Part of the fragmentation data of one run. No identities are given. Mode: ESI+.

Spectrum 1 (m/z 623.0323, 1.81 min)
289.931:4 331.944:7 351.952:6 393.964:13 413.972:10 415.966:10 455.983:14 457.979:3 475.990:14 477.985:27 540.005:73 541.006:8 558.015:22 623.032:100

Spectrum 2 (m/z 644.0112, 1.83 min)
323.191:6 325.200:16 327.219:37 328.221:7 339.185:15 340.188:4 341.196:15 342.210:4 343.177:5 343.209:6 402.853:4 434.447:4 602.026:9 644.012:100

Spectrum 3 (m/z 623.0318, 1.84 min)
289.932:4 331.944:9 351.951:7 393.964:17 413.970:9 415.966:9 455.983:14 457.979:6 475.988:15 477.986:30 478.985:4 540.004:83 541.008:10 558.014:27 559.018:4 623.032:100

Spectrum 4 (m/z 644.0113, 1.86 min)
211.053:7 324.190:6 325.202:30 326.202:9 327.184:7 327.217:48 328.222:20 339.181:23 340.188:13 341.204:13 342.201:10 343.224:8 464.819:10 476.821:6 601.989:6 602.028:7 622.024:6 644.011:100

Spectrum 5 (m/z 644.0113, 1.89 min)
325.205:10 326.205:4 327.218:38 328.226:6 339.185:12 340.186:3 341.200:8 342.201:6 343.220:3 408.831:3 458.841:4 480.256:4 480.896:3 622.027:3 644.010:100

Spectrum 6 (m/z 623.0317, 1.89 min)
289.932:4 331.944:8 351.950:7 353.947:4 393.964:17 413.971:11 415.965:10 455.983:15 457.979:4 475.990:16 477.986:30 478.984:4 540.004:81 541.006:11 558.015:26 623.032:100

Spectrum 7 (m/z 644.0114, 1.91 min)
288.905:7 325.204:22 327.184:4 327.217:49 328.222:20 329.199:5 339.184:23 341.201:16 343.212:15 345.232:5 478.842:4 602.016:8 641.001:4 644.011:100

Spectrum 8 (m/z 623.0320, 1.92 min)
289.930:5 331.945:7 351.951:5 393.965:15 413.971:10 415.968:10 455.983:14 457.979:4 475.990:16 477.986:25 540.005:75 541.007:10 558.015:26 623.032:100

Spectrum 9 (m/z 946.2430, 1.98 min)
226.933:3 323.186:12 325.202:14 326.204:6 327.217:15 328.224:6 644.011:100 645.017:15 646.007:3

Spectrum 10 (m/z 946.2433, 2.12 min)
323.191:4 325.205:17 326.205:7 327.178:5 327.218:15 328.188:4 644.010:100 645.013:8

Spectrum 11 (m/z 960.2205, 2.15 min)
337.173:4 339.182:50 340.188:14 341.200:16 343.201:5 357.192:7 644.012:100 645.018:9

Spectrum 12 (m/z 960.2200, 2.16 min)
226.937:3 337.169:4 339.183:58 340.186:15 341.201:22 342.199:6 343.216:10 357.192:9 644.012:100 645.017:14

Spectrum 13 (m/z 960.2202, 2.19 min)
339.184:62 340.187:13 341.197:26 342.202:4 343.215:11 344.214:4 357.193:12 644.013:100 645.014:18

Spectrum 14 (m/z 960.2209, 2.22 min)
90.944:3 337.170:4 339.183:54 340.186:8 341.199:24 342.204:7 343.214:5 357.194:10 358.199:3 644.010:100 645.015:15

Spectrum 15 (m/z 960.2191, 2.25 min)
181.063:3 339.183:55 340.185:16 341.200:21 343.211:6 357.193:10 358.205:5 644.012:100 645.018:12

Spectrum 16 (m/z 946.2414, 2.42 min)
323.187:11 325.201:18 326.206:4 327.216:12 339.180:4 644.013:100 645.013:12 646.037:3 750.639:3

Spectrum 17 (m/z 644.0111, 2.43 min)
206.915:5 266.130:4 325.204:22 327.186:9 327.221:35 328.221:10 339.178:19 340.191:6 341.202:16 343.218:9 357.207:5 444.834:4 602.015:5 644.012:100

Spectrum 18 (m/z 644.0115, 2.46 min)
325.205:23 326.209:5 327.218:55 328.219:11 329.228:7 336.877:4 339.154:5 339.185:14 340.182:6 341.198:11 342.204:6 343.213:8 390.343:5 430.826:4 480.834:5 520.914:4 540.004:4 644.010:100

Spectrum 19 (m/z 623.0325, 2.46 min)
289.932:4 331.945:8 333.939:3 351.950:7 393.964:18 413.970:10 415.967:11 455.983:14 457.980:4 475.990:17 477.986:30 540.004:83 541.006:10 558.016:26 623.032:100

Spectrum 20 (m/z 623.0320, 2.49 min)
269.923:4 289.930:5 331.945:8 351.952:5 393.964:14 413.970:10 415.966:10 455.982:13 457.978:4 475.990:16 477.985:30 540.003:73 541.008:11 558.015:25 623.032:100

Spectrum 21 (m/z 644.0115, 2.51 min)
158.940:5 211.075:5 234.908:5 325.200:12 327.219:35 328.219:18 339.184:10 341.198:8 343.178:5 343.218:10 473.117:5 602.021:5 644.010:100

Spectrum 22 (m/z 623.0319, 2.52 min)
269.924:4 289.931:6 331.944:7 351.951:6 393.964:14 413.970:9 415.966:11 455.984:15 457.980:4 475.990:17 477.986:30 478.986:4 540.004:74 541.007:10 558.015:27 623.032:100

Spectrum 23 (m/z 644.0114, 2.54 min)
216.901:5 300.907:5 307.145:8 325.201:14 326.202:8 327.219:41 328.225:20 329.200:6 329.229:7 339.183:17 340.187:6 341.204:9 518.796:7 602.025:7 622.028:6 644.010:100

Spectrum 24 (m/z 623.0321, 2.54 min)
289.931:5 331.944:7 351.952:6 353.947:4 393.963:18 395.961:4 413.971:10 415.967:10 455.983:14 457.982:5 475.991:17 477.986:29 540.004:75 541.007:9 558.015:24 623.032:100

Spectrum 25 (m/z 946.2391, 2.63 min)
158.941:4 323.131:5 323.188:17 325.205:19 326.207:6 327.217:14 328.224:5 329.232:7 339.185:6 341.197:4 550.783:3 644.010:100 645.013:14

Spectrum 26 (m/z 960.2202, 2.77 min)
337.167:7 339.185:56 340.188:18 341.198:30 342.198:3 343.221:8 357.197:14 644.012:100 645.019:13 646.017:3

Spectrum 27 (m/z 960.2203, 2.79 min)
339.184:65 340.189:20 341.158:3 341.201:25 342.204:6 343.208:5 357.195:8 644.011:100 645.011:18 646.015:5

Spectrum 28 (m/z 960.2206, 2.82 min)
339.183:49 340.187:9 341.194:16 342.202:5 343.216:6 357.196:7 644.013:100 645.020:12

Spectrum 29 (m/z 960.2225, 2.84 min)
288.902:4 339.184:55 340.191:12 341.199:17 343.212:9 357.195:11 644.010:100 645.015:17

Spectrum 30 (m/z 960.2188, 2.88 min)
158.940:4 325.201:4 337.156:3 339.184:65 340.188:16 341.154:3 341.200:25 342.201:9 343.185:4 343.217:7 357.194:9 644.010:100 645.011:21 646.015:3

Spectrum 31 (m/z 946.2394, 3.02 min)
90.943:7 323.188:10 325.206:27 326.204:10 327.219:17 328.229:5 341.200:5 342.196:4 424.935:4 644.012:100 645.018:15

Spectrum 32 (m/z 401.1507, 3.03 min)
169.077:3 188.895:4 213.112:3 241.109:4 269.104:7 309.097:4 339.184:6 341.127:100 341.200:5 342.128:19 401.150:94

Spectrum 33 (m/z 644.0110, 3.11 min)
194.918:4 325.204:10 327.219:28 328.222:9 338.175:5 339.183:7 341.192:13 342.210:6 343.220:5 366.825:4 389.932:4 460.794:5 496.796:4 602.030:7 622.027:4 644.012:100

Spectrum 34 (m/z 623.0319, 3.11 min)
289.930:5 291.925:4 331.943:8 351.951:6 353.948:4 373.958:4 393.963:15 413.970:9 415.967:9 455.983:15 457.979:4 475.990:17 477.985:30 478.988:4 540.005:82 541.006:10 558.014:24 623.032:100

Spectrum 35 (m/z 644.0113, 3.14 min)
325.201:16 327.188:8 327.218:39 328.228:22 329.231:5 339.182:21 341.198:16 343.214:6 387.860:6 422.805:6 644.011:100

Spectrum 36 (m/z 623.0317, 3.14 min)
289.932:4 331.944:7 351.951:6 393.963:15 395.962:4 413.970:10 415.968:10 455.983:15 457.977:4 475.989:17 477.986:30 540.004:79 541.006:9 558.015:25 623.032:100

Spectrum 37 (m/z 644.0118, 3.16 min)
233.065:4 309.124:5 324.141:5 325.202:29 326.201:4 327.217:39 328.218:8 329.132:4 329.228:6 339.182:14 341.196:7 438.821:7 644.012:100

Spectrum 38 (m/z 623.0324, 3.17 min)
269.923:4 289.931:4 331.944:8 351.952:7 393.963:16 413.971:10 415.967:11 455.984:14 457.978:5 475.991:15 477.986:31 540.004:81 541.008:10 558.016:25 623.032:100

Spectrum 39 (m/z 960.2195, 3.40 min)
82.912:3 216.905:3 325.196:4 339.183:54 340.187:17 341.197:22 343.213:9 357.198:7 358.204:5 644.015:100 645.016:20

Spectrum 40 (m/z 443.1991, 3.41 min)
195.095:4 201.068:3 365.164:80 366.166:23 367.169:3 383.178:8 384.173:4 425.188:100 426.190:25 427.196:3 443.198:43

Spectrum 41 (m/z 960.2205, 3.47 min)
283.148:4 337.162:5 339.184:79 340.183:14 341.200:25 343.215:18 344.222:4 357.195:13 556.827:3 644.010:100 645.017:13 646.026:4 718.721:4

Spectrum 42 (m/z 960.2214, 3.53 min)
216.905:3 325.195:5 337.178:4 339.183:44 340.187:11 341.199:15 342.202:5 343.216:5 357.191:9 415.129:4 544.783:3 642.762:4 644.010:100 645.013:14

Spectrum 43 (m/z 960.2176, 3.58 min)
339.184:52 340.182:11 341.198:18 342.202:5 343.219:8 357.195:9 358.199:6 644.011:100 645.018:15 645.982:3 646.029:7

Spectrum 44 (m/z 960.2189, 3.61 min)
325.202:5 327.222:3 339.182:64 340.188:11 341.198:12 357.193:13 644.012:100 645.014:13 646.017:3

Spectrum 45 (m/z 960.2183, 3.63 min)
339.184:49 340.190:15 341.197:16 342.197:5 343.211:6 357.192:8 358.194:4 644.012:100 645.016:10

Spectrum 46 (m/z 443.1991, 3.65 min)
140.040:4 147.055:4 161.073:4 188.896:6 219.082:5 243.099:3 293.132:4 311.158:5 340.934:4 365.165:24 366.174:5 367.177:4 383.014:4 383.176:57 384.175:16 411.170:5 425.189:16 443.198:100

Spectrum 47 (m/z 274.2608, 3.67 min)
70.028:5 88.041:9 98.953:4 106.055:7 158.902:3 173.108:3 192.960:3 230.233:3 256.250:13 257.247:3 274.261:100

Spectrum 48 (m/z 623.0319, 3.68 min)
289.931:7 291.927:4 331.944:11 351.951:7 353.947:5 393.963:20 395.961:4 413.970:13 415.968:12 455.984:16 457.979:6 475.990:19 477.986:28 478.984:4 540.005:80 541.008:8 558.017:26 623.031:100

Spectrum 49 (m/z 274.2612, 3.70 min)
70.028:4 84.927:6 88.042:12 98.952:3 102.056:4 106.055:13 152.911:3 158.903:5 176.918:7 186.904:3 212.220:5 230.232:5 256.249:29 274.261:100

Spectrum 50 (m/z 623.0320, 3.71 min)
269.923:4 289.930:5 331.944:10 351.950:6 353.947:4 373.956:4 393.963:17 395.963:5 413.971:11 415.967:12 455.983:16 457.977:5 475.989:19 477.986:31 540.004:80 541.006:11 558.016:27 623.031:100

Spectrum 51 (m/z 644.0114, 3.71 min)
118.965:6 159.922:5 325.205:11 326.209:10 327.219:36 328.222:10 339.166:8 340.186:9 341.196:10 343.215:13 370.865:6 382.059:5 406.846:6 457.188:5 644.012:100

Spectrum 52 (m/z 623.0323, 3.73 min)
289.930:5 331.944:9 351.952:5 353.946:4 373.956:4 393.964:16 413.970:8 415.966:10 455.984:15 457.977:4 475.989:18 477.986:30 478.983:4 540.003:78 541.006:9 558.014:27 623.032:100

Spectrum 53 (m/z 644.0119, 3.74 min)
90.946:6 118.965:6 292.122:6 325.202:26 326.203:12 327.218:33 328.223:11 329.215:7 339.184:17 341.197:20 342.203:5 412.843:5 450.833:5 530.762:5 644.010:100

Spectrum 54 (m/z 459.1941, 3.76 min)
203.049:4 297.134:4 325.130:10 341.127:3 355.180:6 367.143:32 368.146:7 383.176:4 384.146:6 399.171:7 427.167:100 428.170:28 429.173:4 459.193:4

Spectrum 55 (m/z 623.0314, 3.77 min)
289.930:5 331.943:8 351.950:6 353.948:4 393.963:15 413.970:9 415.967:9 455.982:15 457.979:5 475.991:16 477.985:29 478.984:4 540.004:78 541.006:8 558.015:27 623.032:100

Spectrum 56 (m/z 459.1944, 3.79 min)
203.048:5 261.094:3 297.135:4 325.130:11 341.127:4 355.181:7 367.144:39 368.146:9 383.176:4 384.145:5 399.170:6 427.167:100 428.171:24 429.174:4 459.194:4

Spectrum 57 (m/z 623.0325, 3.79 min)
289.930:5 331.944:8 351.950:5 393.964:16 395.958:4 413.970:10 415.967:10 455.983:14 457.979:5 475.990:17 477.986:32 540.005:80 541.009:9 558.016:27 623.032:100

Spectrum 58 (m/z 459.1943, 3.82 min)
140.045:5 203.050:5 247.078:5 261.094:3 297.134:5 325.134:9 341.124:3 355.180:6 367.143:41 368.145:8 383.170:6 384.146:8 399.173:6 400.173:3 427.167:100 428.172:22 429.172:4 459.194:6

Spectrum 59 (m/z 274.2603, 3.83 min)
84.926:7 88.041:3 98.956:3 102.059:4 106.056:9 134.941:2 155.056:3 158.905:3 194.938:2 230.939:2 250.923:3 256.249:25 274.260:100

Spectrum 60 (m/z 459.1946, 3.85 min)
189.071:9 203.050:9 247.078:24 341.122:7 355.179:9 367.144:40 368.143:8 381.153:9 383.176:10 384.144:8 399.135:9 399.168:15 400.177:8 427.167:100 428.170:31 429.173:9 457.176:11 459.189:15

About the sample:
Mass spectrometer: maXis
Study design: Soft coral Sarcophyton colonies were collected at many reef sites and extracted for untargeted LC-MS/MS metabolomics. The design allows comparison of chemistry between two species and between genetic clades of S. glaucum.
Run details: run type: standard; method: C18 reverse phase, ESI positive, maXis; extract: dichloromethane-methanol (1:1)
Project: Sarcophyton coral samples from Palau
Keywords: coral
